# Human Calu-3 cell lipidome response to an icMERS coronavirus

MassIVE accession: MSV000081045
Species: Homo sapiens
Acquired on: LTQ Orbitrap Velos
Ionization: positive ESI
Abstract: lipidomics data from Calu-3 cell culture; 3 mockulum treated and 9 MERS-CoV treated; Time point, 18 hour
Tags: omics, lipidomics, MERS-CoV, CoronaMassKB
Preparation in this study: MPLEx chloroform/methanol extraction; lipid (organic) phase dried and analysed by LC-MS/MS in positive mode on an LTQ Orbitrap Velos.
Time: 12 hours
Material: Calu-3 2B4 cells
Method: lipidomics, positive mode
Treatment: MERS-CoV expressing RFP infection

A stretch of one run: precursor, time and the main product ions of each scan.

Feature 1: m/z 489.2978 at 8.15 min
# BIG PEAKS
377.177 / 376.175
# MID-SIZE PEAKS
433.241
# SMALL PEAKS
432.236 / 114.102 / 375.171 / 376.258 / 321.115 / 320.114 / 114.091

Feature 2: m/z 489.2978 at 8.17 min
# BIG PEAKS
433.250
# MID-SIZE PEAKS
432.290
# SMALL PEAKS
376.197 / 377.136 / 431.207 / 375.383

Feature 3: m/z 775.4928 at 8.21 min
# BIG PEAKS
399.243 / 398.241 / 400.246

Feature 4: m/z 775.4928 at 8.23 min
# BIG PEAKS
399.222 / 400.205 / 398.250

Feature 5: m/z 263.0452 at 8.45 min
# BIG PEAKS
245.156 / 141.012
# MID-SIZE PEAKS
149.036
# SMALL PEAKS
230.108 / 244.267 / 217.239 / 203.118 / 113.057 / 189.097 / 165.114 / 235.229 / 207.159 / 227.132 / 191.076 / 135.060 / 231.205 / 163.146 / 221.192

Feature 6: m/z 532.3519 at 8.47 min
# BIG PEAKS
487.344
# MID-SIZE PEAKS
431.246
# SMALL PEAKS
486.653

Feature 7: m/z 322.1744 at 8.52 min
# BIG PEAKS
322.170 / 304.180
# MID-SIZE PEAKS
305.214 / 238.202
# SMALL PEAKS
303.270 / 266.215 / 264.231 / 263.135 / 172.027 / 290.291 / 276.186 / 248.158 / 265.110 / 292.254 / 294.327 / 226.159 / 220.118 / 280.098

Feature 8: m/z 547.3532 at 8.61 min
# BIG PEAKS
487.353
# MID-SIZE PEAKS
529.351 / 530.478 / 489.462
# SMALL PEAKS
463.145 / 488.519 / 515.496 / 512.446 / 538.969 / 374.671 / 473.396 / 433.527 / 467.313 / 365.328 / 193.158 / 239.246 / 361.347 / 471.261

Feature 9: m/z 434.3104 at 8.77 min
# BIG PEAKS
376.259
# MID-SIZE PEAKS
434.312 / 350.243 / 416.290
# SMALL PEAKS
244.999 / 377.089 / 321.029 / 378.097 / 333.139 / 98.984 / 101.124 / 141.087 / 131.140 / 208.885 / 173.785

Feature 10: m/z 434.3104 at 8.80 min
# BIG PEAKS
376.266 / 416.295
# MID-SIZE PEAKS
378.165 / 417.220
# SMALL PEAKS
322.979 / 377.080 / 375.287 / 389.167 / 374.214 / 425.665 / 349.256 / 321.086 / 324.852 / 402.427 / 398.216 / 350.329 / 388.317 / 346.091

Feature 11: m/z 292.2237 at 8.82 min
# BIG PEAKS
275.199
# MID-SIZE PEAKS
274.185 / 257.200
# SMALL PEAKS
239.142 / 209.158 / 256.216 / 236.263 / 184.184 / 159.149 / 220.186 / 260.232 / 149.114 / 156.083 / 246.212 / 264.236 / 190.141 / 163.139 / 247.263

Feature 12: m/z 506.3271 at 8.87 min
# BIG PEAKS
377.177 / 376.174 / 433.240
# SMALL PEAKS
432.237 / 489.303 / 375.172 / 321.112 / 320.113 / 195.036 / 128.954 / 319.108 / 387.394 / 254.978 / 412.385 / 363.704 / 332.335

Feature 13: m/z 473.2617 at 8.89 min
# BIG PEAKS
374.243
# SMALL PEAKS
100.112 / 128.954 / 96.010 / 156.959 / 184.957 / 203.930 / 303.773 / 157.854 / 317.154 / 288.851 / 436.738

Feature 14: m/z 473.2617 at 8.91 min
# BIG PEAKS
374.229
# MID-SIZE PEAKS
417.290
# SMALL PEAKS
455.327 / 456.325 / 437.317 / 389.020 / 415.347 / 413.140 / 371.287 / 427.486 / 359.095 / 391.359 / 376.362 / 399.303 / 341.203 / 416.314 / 387.966 / 325.190

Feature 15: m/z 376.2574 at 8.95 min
# BIG PEAKS
319.116 / 320.116 / 293.109
# MID-SIZE PEAKS
358.215 / 302.191
# SMALL PEAKS
209.111 / 263.092

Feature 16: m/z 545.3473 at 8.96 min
# BIG PEAKS
485.408 / 527.085
# MID-SIZE PEAKS
413.388 / 487.423 / 469.212 / 528.234 / 471.442 / 486.406 / 432.404 / 427.511 / 451.372 / 460.042 / 250.115 / 513.348
# SMALL PEAKS
500.860 / 355.261 / 429.285 / 367.424

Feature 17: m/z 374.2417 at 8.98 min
# BIG PEAKS
374.243
# SMALL PEAKS
373.259 / 374.341 / 373.205

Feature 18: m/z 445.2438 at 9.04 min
# BIG PEAKS
429.154
# MID-SIZE PEAKS
427.293
# SMALL PEAKS
389.255 / 436.722 / 428.482 / 385.270 / 387.218 / 409.243 / 277.128 / 341.135 / 297.223 / 311.363 / 371.267 / 343.293 / 227.241 / 383.426 / 360.303 / 424.770

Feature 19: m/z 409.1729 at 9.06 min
# BIG PEAKS
391.319 / 394.375 / 392.324
# MID-SIZE PEAKS
349.280 / 326.992 / 390.479 / 336.218 / 374.308 / 255.194 / 351.222
# SMALL PEAKS
377.190 / 307.259 / 373.357 / 337.394 / 321.288 / 310.242 / 376.380 / 254.236

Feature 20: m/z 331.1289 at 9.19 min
# BIG PEAKS
275.051 / 175.004
# MID-SIZE PEAKS
231.089 / 313.259
# SMALL PEAKS
271.264 / 83.036 / 227.026 / 253.034 / 181.011 / 254.925 / 285.278 / 303.244 / 270.302 / 273.269 / 101.065 / 149.117 / 209.077 / 275.881

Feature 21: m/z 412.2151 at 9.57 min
# BIG PEAKS
394.304 / 395.261
# MID-SIZE PEAKS
351.124 / 329.182 / 328.145
# SMALL PEAKS
354.402 / 338.352 / 327.059 / 330.257 / 352.157 / 379.249 / 311.269 / 301.171 / 292.213 / 314.219 / 356.238 / 366.334 / 376.353

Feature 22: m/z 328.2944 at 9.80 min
# BIG PEAKS
250.094 / 149.059 / 150.063 / 105.033
# MID-SIZE PEAKS
249.091 / 106.036 / 206.089 / 226.886
# SMALL PEAKS
91.054 / 205.086 / 172.047 / 171.044 / 310.131 / 128.953 / 292.226 / 98.984 / 235.069 / 282.102

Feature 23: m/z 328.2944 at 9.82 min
# BIG PEAKS
310.241 / 148.979 / 311.195
# MID-SIZE PEAKS
149.950 / 206.004 / 250.119 / 292.311 / 205.177 / 253.064 / 256.192 / 251.083 / 104.992
# SMALL PEAKS
293.220 / 207.080 / 106.033 / 252.067 / 255.253 / 297.246

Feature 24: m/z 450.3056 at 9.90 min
# BIG PEAKS
392.254 / 308.196
# MID-SIZE PEAKS
374.243
# SMALL PEAKS
377.262 / 128.953 / 376.253 / 249.167 / 164.075 / 312.844 / 355.187

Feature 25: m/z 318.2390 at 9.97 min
# BIG PEAKS
318.242 / 263.053 / 300.272
# MID-SIZE PEAKS
301.248 / 290.306
# SMALL PEAKS
272.243 / 283.037 / 149.057 / 286.173 / 190.978 / 265.236 / 206.154 / 234.243 / 289.354 / 255.291 / 260.267 / 262.167 / 220.182

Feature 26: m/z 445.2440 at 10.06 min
# BIG PEAKS
429.022
# MID-SIZE PEAKS
427.405
# SMALL PEAKS
360.331 / 385.138 / 387.387 / 389.355 / 436.932 / 409.343 / 277.141 / 341.010 / 271.207 / 436.206 / 413.443 / 195.097 / 239.160 / 417.406 / 388.358 / 383.176

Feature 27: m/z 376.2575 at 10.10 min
# BIG PEAKS
320.122 / 293.191 / 358.269
# MID-SIZE PEAKS
319.031 / 302.238
# SMALL PEAKS
291.121 / 292.218 / 209.123 / 359.315 / 274.162 / 294.240 / 331.339 / 275.261 / 357.353

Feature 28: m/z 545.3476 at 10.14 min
# BIG PEAKS
527.354 / 485.230
# MID-SIZE PEAKS
469.161 / 487.320 / 513.588 / 528.391 / 489.380 / 311.286 / 433.369 / 463.137
# SMALL PEAKS
515.146 / 355.163 / 483.434 / 339.258 / 221.171 / 427.456 / 501.181 / 509.935

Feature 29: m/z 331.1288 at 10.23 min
# BIG PEAKS
275.076 / 174.971
# MID-SIZE PEAKS
313.242 / 231.089 / 271.253
# SMALL PEAKS
209.212 / 149.006 / 253.055 / 227.074 / 83.051 / 247.302 / 255.043 / 285.306 / 273.090 / 101.126 / 274.232 / 181.050 / 314.320

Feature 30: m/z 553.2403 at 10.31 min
# BIG PEAKS
495.330 / 535.308
# MID-SIZE PEAKS
493.332 / 469.171 / 394.322 / 536.368
# SMALL PEAKS
509.075 / 392.278 / 451.372 / 510.185 / 472.135 / 507.463 / 413.271 / 423.204 / 538.414 / 477.363 / 452.423 / 544.952

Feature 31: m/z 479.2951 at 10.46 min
# BIG PEAKS
392.391 / 461.470 / 462.245
# MID-SIZE PEAKS
423.087 / 419.276 / 422.304 / 421.382 / 433.492
# SMALL PEAKS
377.077 / 451.423 / 378.120 / 443.344 / 397.294 / 402.353 / 417.276 / 435.788 / 444.436 / 221.141

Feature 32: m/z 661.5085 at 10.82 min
# BIG PEAKS
522.387 / 643.499
# MID-SIZE PEAKS
474.404
# SMALL PEAKS
549.414 / 587.474

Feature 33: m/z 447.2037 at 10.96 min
# BIG PEAKS
391.196 / 353.241
# SMALL PEAKS
289.133 / 297.092 / 335.133 / 431.131 / 429.331 / 392.239 / 141.116

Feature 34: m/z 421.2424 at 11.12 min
# BIG PEAKS
376.258
# MID-SIZE PEAKS
291.193
# SMALL PEAKS
375.251 / 321.142 / 236.126 / 253.129 / 146.982 / 235.118 / 263.113

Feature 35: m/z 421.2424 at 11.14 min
# BIG PEAKS
319.202
# MID-SIZE PEAKS
376.311 / 337.196
# SMALL PEAKS
375.309 / 320.206 / 403.386 / 235.102

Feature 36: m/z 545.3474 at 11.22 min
# BIG PEAKS
528.430 / 527.347
# MID-SIZE PEAKS
487.410 / 351.191 / 469.198 / 501.334 / 485.280
# SMALL PEAKS
268.980 / 484.313 / 249.879 / 300.842 / 431.305 / 447.352 / 457.153 / 486.746 / 282.100 / 439.054 / 277.311

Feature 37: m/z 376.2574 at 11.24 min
# BIG PEAKS
320.169
# MID-SIZE PEAKS
319.168 / 293.188
# SMALL PEAKS
358.287 / 302.224 / 318.359 / 292.244 / 306.178 / 264.084 / 263.051

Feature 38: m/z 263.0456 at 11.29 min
# BIG PEAKS
245.207 / 244.244
# SMALL PEAKS
135.082 / 163.124 / 175.117 / 149.113 / 123.143 / 164.141 / 189.127 / 179.129 / 121.034 / 150.169 / 165.165 / 109.082 / 205.211 / 174.094 / 207.151 / 217.212

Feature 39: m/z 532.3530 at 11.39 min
# BIG PEAKS
487.319
# MID-SIZE PEAKS
431.268
# SMALL PEAKS
515.460

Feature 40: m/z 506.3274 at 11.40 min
# BIG PEAKS
377.178 / 376.174
# MID-SIZE PEAKS
433.239
# SMALL PEAKS
375.171 / 432.237 / 489.304 / 320.113 / 321.115 / 128.953 / 461.224 / 402.907 / 127.980 / 212.983 / 501.131 / 267.990 / 99.992 / 145.097 / 293.784

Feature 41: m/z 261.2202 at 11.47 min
# BIG PEAKS
243.188
# MID-SIZE PEAKS
163.080
# SMALL PEAKS
149.071 / 135.031 / 177.074 / 173.161 / 161.084 / 233.176 / 147.068 / 121.034 / 187.090 / 159.066 / 145.048 / 175.079 / 153.067 / 215.125 / 201.092 / 133.015

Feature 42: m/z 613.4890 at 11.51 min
# BIG PEAKS
531.261
# SMALL PEAKS
128.953 / 285.949 / 358.067 / 516.866 / 309.228 / 324.121 / 208.762 / 416.413 / 154.070 / 128.856 / 399.428 / 126.071 / 98.085 / 179.848 / 101.927

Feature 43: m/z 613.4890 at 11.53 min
# BIG PEAKS
531.311
# MID-SIZE PEAKS
318.230 / 595.815
# SMALL PEAKS
358.040 / 553.400 / 568.464 / 596.644 / 357.162 / 539.498 / 501.504 / 555.390 / 532.377 / 554.321 / 570.406 / 557.320 / 348.098 / 529.111 / 502.438

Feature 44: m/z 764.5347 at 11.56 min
# BIG PEAKS
375.171 / 261.220
# MID-SIZE PEAKS
278.248 / 431.233 / 243.211 / 219.211
# SMALL PEAKS
177.164 / 579.521 / 149.095 / 730.818 / 241.023 / 140.988 / 398.109 / 335.850 / 217.017 / 468.374 / 240.913 / 525.927

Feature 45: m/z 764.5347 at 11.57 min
# BIG PEAKS
487.325
# MID-SIZE PEAKS
278.274 / 431.229 / 579.653
# SMALL PEAKS
261.224 / 375.207 / 243.267 / 729.562 / 746.649 / 747.589 / 667.585 / 666.776 / 578.717 / 577.665

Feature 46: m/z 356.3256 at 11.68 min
# BIG PEAKS
338.320
# MID-SIZE PEAKS
339.295 / 318.210 / 284.233 / 268.733
# SMALL PEAKS
256.159 / 234.096 / 313.275 / 250.103 / 271.027 / 297.962 / 200.065 / 296.276 / 300.148 / 272.175 / 258.226 / 150.062 / 233.097

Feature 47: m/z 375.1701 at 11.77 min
# BIG PEAKS
319.109 / 375.172
# MID-SIZE PEAKS
263.046

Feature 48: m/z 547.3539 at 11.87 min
# BIG PEAKS
487.321
# MID-SIZE PEAKS
529.364 / 530.465 / 471.419
# SMALL PEAKS
489.316 / 488.286 / 462.300 / 362.291 / 535.821 / 525.344 / 343.378 / 404.272 / 251.918 / 519.434 / 504.284 / 429.293 / 347.232 / 491.275

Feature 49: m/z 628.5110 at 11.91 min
# BIG PEAKS
516.446
# MID-SIZE PEAKS
489.445 / 517.479
# SMALL PEAKS
515.611 / 140.030 / 474.457 / 490.471 / 611.517 / 377.264 / 531.369

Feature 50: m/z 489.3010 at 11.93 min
# BIG PEAKS
433.241
# MID-SIZE PEAKS
432.254
# SMALL PEAKS
377.174 / 376.186 / 472.297 / 431.277 / 471.194 / 480.995

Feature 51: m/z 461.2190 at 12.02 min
# BIG PEAKS
405.263 / 353.203
# MID-SIZE PEAKS
443.381 / 348.311 / 349.268
# SMALL PEAKS
444.337 / 354.316 / 406.317 / 321.370 / 403.289 / 442.687 / 377.213 / 401.086 / 452.650 / 297.224 / 429.355 / 387.221 / 303.312

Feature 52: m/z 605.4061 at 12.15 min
# BIG PEAKS
547.369
# MID-SIZE PEAKS
546.393
# SMALL PEAKS
265.206 / 588.344 / 509.264 / 587.332 / 267.272 / 545.334

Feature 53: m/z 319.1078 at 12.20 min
# BIG PEAKS
263.047 / 319.109

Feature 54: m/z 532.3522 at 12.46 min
# BIG PEAKS
376.175 / 432.237
# MID-SIZE PEAKS
375.171 / 488.299 / 431.233
# SMALL PEAKS
195.002 / 487.297 / 320.113 / 128.953 / 339.286 / 319.109

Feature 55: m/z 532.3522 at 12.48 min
# BIG PEAKS
488.338
# MID-SIZE PEAKS
432.250 / 487.528
# SMALL PEAKS
431.173 / 516.375 / 515.442 / 486.795

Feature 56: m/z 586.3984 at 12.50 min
# BIG PEAKS
569.409 / 487.346
# MID-SIZE PEAKS
526.309 / 568.474 / 542.898 / 195.094
# SMALL PEAKS
199.191 / 523.436 / 544.031 / 545.419 / 477.683 / 431.357 / 307.275 / 349.358 / 175.127 / 501.400 / 540.593 / 527.281

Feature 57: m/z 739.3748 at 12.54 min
# BIG PEAKS
545.361 / 695.318 / 721.741
# MID-SIZE PEAKS
641.464 / 679.748 / 722.621 / 654.285 / 720.936 / 408.870 / 253.129 / 681.567 / 195.210
# SMALL PEAKS
440.421 / 531.414 / 664.430 / 683.119 / 713.610 / 320.376

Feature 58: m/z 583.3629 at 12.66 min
# BIG PEAKS
525.388 / 565.381
# MID-SIZE PEAKS
566.565 / 523.441 / 497.383
# SMALL PEAKS
493.665 / 482.540 / 564.450 / 571.863 / 427.435 / 476.879 / 547.398 / 473.336 / 439.369 / 551.628 / 464.446 / 549.465 / 425.155

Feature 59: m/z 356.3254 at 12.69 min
# BIG PEAKS
318.240
# SMALL PEAKS
234.120 / 150.063 / 320.244 / 267.996 / 286.005 / 109.100 / 213.883 / 121.101 / 212.065 / 224.802 / 228.990 / 224.971

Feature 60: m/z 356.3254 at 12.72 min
# BIG PEAKS
318.268
# MID-SIZE PEAKS
338.302 / 339.299 / 234.120 / 320.235
# SMALL PEAKS
310.308 / 300.249 / 256.129 / 233.110 / 321.273 / 313.289 / 284.239 / 227.224 / 271.163 / 255.204 / 311.371 / 199.209 / 257.189

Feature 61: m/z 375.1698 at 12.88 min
# BIG PEAKS
319.109 / 375.172
# MID-SIZE PEAKS
263.047

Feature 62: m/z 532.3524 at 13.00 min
# BIG PEAKS
487.331
# MID-SIZE PEAKS
431.247
# SMALL PEAKS
515.444

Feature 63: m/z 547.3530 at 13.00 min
# BIG PEAKS
164.920 / 547.352
# MID-SIZE PEAKS
431.241 / 388.320 / 487.298 / 207.998 / 475.085 / 94.013 / 169.906 / 334.228 / 128.028

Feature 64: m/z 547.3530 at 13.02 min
# BIG PEAKS
487.383 / 530.375 / 529.380
# MID-SIZE PEAKS
488.273 / 362.327 / 489.333 / 539.165 / 538.412
# SMALL PEAKS
250.002 / 471.405 / 341.206 / 392.322 / 524.893 / 288.092 / 327.227 / 503.368 / 462.329 / 473.495

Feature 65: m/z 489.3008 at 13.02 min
# BIG PEAKS
377.177 / 376.175
# MID-SIZE PEAKS
433.240
# SMALL PEAKS
375.171 / 321.114 / 432.237 / 320.111 / 128.953 / 433.156 / 481.800 / 399.771

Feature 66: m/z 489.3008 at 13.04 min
# BIG PEAKS
433.254
# MID-SIZE PEAKS
432.260
# SMALL PEAKS
377.169 / 376.172 / 471.384 / 431.380 / 472.309 / 480.887

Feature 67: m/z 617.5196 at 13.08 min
# BIG PEAKS
600.549 / 320.271
# MID-SIZE PEAKS
559.428 / 532.405 / 599.458 / 561.404 / 585.565
# SMALL PEAKS
533.377 / 506.513 / 535.243 / 545.468 / 574.275 / 582.317 / 445.324 / 557.478 / 477.514 / 530.560 / 601.423

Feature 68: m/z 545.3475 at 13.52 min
# BIG PEAKS
527.271 / 528.223
# MID-SIZE PEAKS
485.366 / 464.266 / 536.370 / 459.820 / 405.024 / 501.229 / 497.117 / 484.335 / 463.278 / 207.945
# SMALL PEAKS
458.170 / 537.418 / 494.965 / 502.279 / 443.128 / 342.997

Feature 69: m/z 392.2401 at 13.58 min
# BIG PEAKS
392.244 / 308.186
# MID-SIZE PEAKS
307.184
# SMALL PEAKS
306.180 / 374.244 / 364.250 / 309.169 / 290.184

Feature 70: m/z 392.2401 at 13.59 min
# BIG PEAKS
374.289 / 307.229 / 308.209
# MID-SIZE PEAKS
306.218
# SMALL PEAKS
290.210 / 309.156 / 289.225 / 363.285 / 364.341 / 224.149 / 223.201

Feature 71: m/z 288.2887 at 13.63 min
# BIG PEAKS
106.075 / 270.197
# MID-SIZE PEAKS
271.163 / 227.171 / 88.060
# SMALL PEAKS
260.274 / 232.120 / 246.303 / 204.126 / 191.110 / 149.118 / 190.203 / 247.275 / 252.269 / 261.192 / 230.184 / 205.081 / 126.170

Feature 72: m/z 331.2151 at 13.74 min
# BIG PEAKS
313.261 / 275.139 / 295.177
# MID-SIZE PEAKS
287.212 / 314.338 / 255.014 / 253.062 / 247.166 / 272.305
# SMALL PEAKS
203.162 / 271.297 / 149.007 / 273.339 / 303.301 / 285.275 / 289.276 / 312.292 / 293.280

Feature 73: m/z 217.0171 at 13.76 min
# BIG PEAKS
199.077 / 173.025 / 146.999 / 157.098 / 133.035 / 175.915
# MID-SIZE PEAKS
154.962 / 161.095 / 175.151 / 119.013 / 189.114
# SMALL PEAKS
129.074 / 105.110 / 158.017 / 199.970 / 123.122 / 107.047 / 85.095

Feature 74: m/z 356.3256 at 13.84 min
# BIG PEAKS
338.367
# MID-SIZE PEAKS
313.309 / 320.358 / 318.341 / 339.279 / 267.999 / 311.173 / 300.309 / 298.195
# SMALL PEAKS
284.303 / 199.118 / 267.035 / 314.152 / 270.834 / 153.072 / 234.119 / 293.238 / 255.082
